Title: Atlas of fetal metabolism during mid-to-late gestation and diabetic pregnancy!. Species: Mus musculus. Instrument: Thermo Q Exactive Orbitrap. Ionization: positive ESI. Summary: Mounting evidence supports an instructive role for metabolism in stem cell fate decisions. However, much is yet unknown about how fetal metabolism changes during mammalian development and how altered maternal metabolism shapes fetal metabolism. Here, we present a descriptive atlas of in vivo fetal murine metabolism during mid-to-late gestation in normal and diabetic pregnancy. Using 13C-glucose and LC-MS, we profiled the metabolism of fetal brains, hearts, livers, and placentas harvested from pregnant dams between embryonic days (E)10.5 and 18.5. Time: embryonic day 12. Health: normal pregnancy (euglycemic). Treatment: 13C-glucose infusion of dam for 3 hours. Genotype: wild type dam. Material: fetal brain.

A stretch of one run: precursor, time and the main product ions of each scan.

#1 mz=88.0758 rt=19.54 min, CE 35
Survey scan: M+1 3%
m/z=52.2621 rel=13
m/z=60.7609 rel=14
m/z=70.7654 rel=16
m/z=72.0812 rel=100
m/z=72.2126 rel=13

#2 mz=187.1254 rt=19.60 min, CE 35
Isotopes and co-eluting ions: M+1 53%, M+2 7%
m/z=51.4701 rel=11
m/z=64.2687 rel=13
m/z=75.5256 rel=14
m/z=83.0860 rel=27
m/z=88.0217 rel=100
m/z=97.2765 rel=14
m/z=187.1265 rel=36

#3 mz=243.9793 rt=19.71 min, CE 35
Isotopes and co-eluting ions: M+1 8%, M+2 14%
m/z=69.3680 rel=100
m/z=74.1774 rel=87
m/z=114.0097 rel=98
m/z=120.0814 rel=92

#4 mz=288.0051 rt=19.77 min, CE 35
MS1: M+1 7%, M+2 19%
m/z=63.3054 rel=37
m/z=63.4959 rel=37
m/z=87.8091 rel=41
m/z=91.2859 rel=71
m/z=99.7030 rel=38
m/z=153.6921 rel=39
m/z=243.9797 rel=100

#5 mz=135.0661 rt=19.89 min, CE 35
m/z=51.3094 rel=64
m/z=52.2407 rel=74
m/z=55.9015 rel=73
m/z=59.4237 rel=68
m/z=64.9740 rel=73
m/z=83.7900 rel=80
m/z=87.4468 rel=76
m/z=88.3783 rel=77
m/z=90.0540 rel=86
m/z=91.2844 rel=100

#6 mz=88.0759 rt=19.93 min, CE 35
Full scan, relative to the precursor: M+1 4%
m/z=55.8965 rel=16
m/z=57.5335 rel=16
m/z=60.0742 rel=16
m/z=72.0813 rel=100
m/z=73.8682 rel=16

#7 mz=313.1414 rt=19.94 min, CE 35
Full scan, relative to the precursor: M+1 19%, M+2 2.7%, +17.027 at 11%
m/z=91.0544 rel=100
m/z=144.9268 rel=7
m/z=149.0228 rel=47
m/z=193.1334 rel=7
m/z=286.8771 rel=3

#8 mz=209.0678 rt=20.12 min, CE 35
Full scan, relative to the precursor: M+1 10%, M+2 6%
m/z=65.9043 rel=100
m/z=75.9717 rel=88
m/z=194.9300 rel=99

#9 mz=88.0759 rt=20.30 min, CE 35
m/z=51.9877 rel=12
m/z=62.0511 rel=14
m/z=63.7698 rel=11
m/z=65.8161 rel=12
m/z=66.4958 rel=12
m/z=72.0812 rel=100

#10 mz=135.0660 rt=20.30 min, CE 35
m/z=50.5620 rel=55
m/z=50.7438 rel=51
m/z=66.1327 rel=72
m/z=70.9599 rel=67
m/z=79.8563 rel=65
m/z=91.0547 rel=100
m/z=104.8123 rel=59
m/z=107.9381 rel=71

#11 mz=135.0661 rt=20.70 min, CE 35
m/z=50.9079 rel=50
m/z=87.9859 rel=53
m/z=91.0548 rel=100

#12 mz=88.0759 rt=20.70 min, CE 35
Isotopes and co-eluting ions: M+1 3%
m/z=51.9546 rel=12
m/z=62.0897 rel=12
m/z=72.0811 rel=100
m/z=75.9932 rel=13

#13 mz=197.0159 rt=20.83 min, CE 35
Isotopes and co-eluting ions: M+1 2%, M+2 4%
m/z=63.9775 rel=3
m/z=150.9763 rel=13
m/z=168.9868 rel=4
m/z=174.0004 rel=85
m/z=174.9843 rel=100
m/z=192.0106 rel=5

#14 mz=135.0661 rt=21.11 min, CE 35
m/z=55.9965 rel=85
m/z=62.8445 rel=78
m/z=68.5499 rel=98
m/z=85.7998 rel=90
m/z=86.8388 rel=86
m/z=89.8473 rel=93
m/z=122.8544 rel=100
m/z=130.4494 rel=99

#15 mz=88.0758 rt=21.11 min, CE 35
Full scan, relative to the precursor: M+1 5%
m/z=53.0297 rel=12
m/z=72.0812 rel=100
m/z=78.0998 rel=15
m/z=78.9124 rel=16

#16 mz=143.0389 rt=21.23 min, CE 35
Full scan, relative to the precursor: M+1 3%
m/z=78.9977 rel=2
m/z=79.0183 rel=3
m/z=88.0238 rel=3
m/z=97.0077 rel=19
m/z=102.0131 rel=2
m/z=120.0234 rel=100
m/z=143.0396 rel=3

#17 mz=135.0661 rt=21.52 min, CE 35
m/z=58.1209 rel=80
m/z=60.9550 rel=74
m/z=68.0060 rel=100
m/z=94.5029 rel=79
m/z=98.5232 rel=80
m/z=107.9745 rel=84

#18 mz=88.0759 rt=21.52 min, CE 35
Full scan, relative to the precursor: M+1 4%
m/z=51.6947 rel=15
m/z=56.2177 rel=13
m/z=60.7460 rel=13
m/z=64.7005 rel=14
m/z=66.7474 rel=15
m/z=70.8031 rel=13
m/z=72.0811 rel=100
m/z=80.3129 rel=14

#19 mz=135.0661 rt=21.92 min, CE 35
m/z=59.9228 rel=100
m/z=64.0358 rel=86
m/z=78.8707 rel=89
m/z=124.9785 rel=97

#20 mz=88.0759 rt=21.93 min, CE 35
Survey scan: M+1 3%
m/z=50.0720 rel=20
m/z=72.0812 rel=100

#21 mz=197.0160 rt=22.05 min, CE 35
m/z=50.9729 rel=3
m/z=56.0327 rel=3
m/z=72.0013 rel=4
m/z=101.9361 rel=4
m/z=126.0883 rel=4
m/z=132.9655 rel=6
m/z=150.9765 rel=13
m/z=174.0005 rel=91
m/z=174.9843 rel=100
m/z=192.0110 rel=6
m/z=197.0159 rel=7

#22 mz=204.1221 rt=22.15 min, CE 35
m/z=92.0521 rel=31
m/z=99.0035 rel=27
m/z=123.0804 rel=33
m/z=136.9498 rel=100
m/z=154.9976 rel=55
m/z=162.9285 rel=33

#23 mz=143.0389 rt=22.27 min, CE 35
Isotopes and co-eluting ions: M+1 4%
m/z=97.0077 rel=17
m/z=98.0605 rel=2
m/z=102.0135 rel=4
m/z=102.0218 rel=3
m/z=120.0233 rel=100
m/z=120.0577 rel=3
m/z=143.0394 rel=3

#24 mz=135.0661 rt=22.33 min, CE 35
m/z=58.9313 rel=86
m/z=70.8970 rel=100
m/z=97.4470 rel=92

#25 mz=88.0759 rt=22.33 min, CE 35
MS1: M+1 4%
m/z=58.5265 rel=12
m/z=72.0812 rel=100
m/z=86.1139 rel=16

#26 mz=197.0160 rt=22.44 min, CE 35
m/z=91.0915 rel=4
m/z=111.1091 rel=4
m/z=132.9659 rel=8
m/z=150.9766 rel=9
m/z=174.0005 rel=91
m/z=174.9843 rel=100
m/z=192.0116 rel=11
m/z=195.1089 rel=4

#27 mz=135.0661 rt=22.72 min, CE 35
m/z=50.1529 rel=50
m/z=50.4239 rel=42
m/z=53.3129 rel=63
m/z=90.0582 rel=62
m/z=91.0547 rel=100
m/z=129.0834 rel=69

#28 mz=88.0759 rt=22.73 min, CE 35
m/z=51.6804 rel=12
m/z=55.3519 rel=14
m/z=60.0261 rel=12
m/z=72.0812 rel=100
m/z=74.1289 rel=14
m/z=74.3243 rel=13

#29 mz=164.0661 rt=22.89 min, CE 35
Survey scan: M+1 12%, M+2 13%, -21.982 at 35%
m/z=50.9920 rel=36
m/z=81.9308 rel=38
m/z=100.0245 rel=77
m/z=107.0494 rel=92
m/z=118.0351 rel=67
m/z=124.0868 rel=100
m/z=143.0303 rel=44

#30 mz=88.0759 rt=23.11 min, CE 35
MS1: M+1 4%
m/z=66.7392 rel=10
m/z=68.7959 rel=10
m/z=71.5352 rel=13
m/z=72.0812 rel=100

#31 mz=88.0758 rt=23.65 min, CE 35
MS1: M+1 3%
m/z=72.0812 rel=100

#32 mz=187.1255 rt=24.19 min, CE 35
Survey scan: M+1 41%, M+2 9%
m/z=57.4222 rel=9
m/z=62.3672 rel=12
m/z=62.5451 rel=12
m/z=83.0858 rel=13
m/z=87.1561 rel=12
m/z=88.0218 rel=100
m/z=161.5277 rel=14
m/z=187.1255 rel=59

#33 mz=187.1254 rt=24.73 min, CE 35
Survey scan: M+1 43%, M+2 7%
m/z=83.0858 rel=31
m/z=88.0217 rel=100
m/z=95.0856 rel=24
m/z=187.1259 rel=69

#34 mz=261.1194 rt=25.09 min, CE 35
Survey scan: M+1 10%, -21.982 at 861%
m/z=67.9391 rel=18
m/z=91.0950 rel=19
m/z=100.0135 rel=20
m/z=169.0978 rel=19
m/z=261.1187 rel=100

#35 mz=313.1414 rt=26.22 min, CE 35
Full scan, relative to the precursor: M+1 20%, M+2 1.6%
m/z=91.0544 rel=100
m/z=149.0228 rel=50
m/z=176.1068 rel=5
m/z=193.1331 rel=9
m/z=194.1172 rel=2
m/z=221.1281 rel=4
m/z=239.1381 rel=3

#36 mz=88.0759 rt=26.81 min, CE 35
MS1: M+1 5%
m/z=55.2462 rel=10
m/z=57.4127 rel=13
m/z=70.6390 rel=10
m/z=72.0812 rel=100
m/z=75.1028 rel=10

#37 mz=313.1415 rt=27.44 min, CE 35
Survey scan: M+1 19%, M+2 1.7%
m/z=91.0544 rel=100
m/z=91.0793 rel=2
m/z=149.0229 rel=45
m/z=166.1221 rel=2
m/z=176.1067 rel=4
m/z=193.1330 rel=9
m/z=221.1284 rel=5
m/z=239.1391 rel=2

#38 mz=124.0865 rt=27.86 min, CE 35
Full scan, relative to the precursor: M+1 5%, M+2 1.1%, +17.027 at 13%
m/z=83.0607 rel=2
m/z=124.0866 rel=100
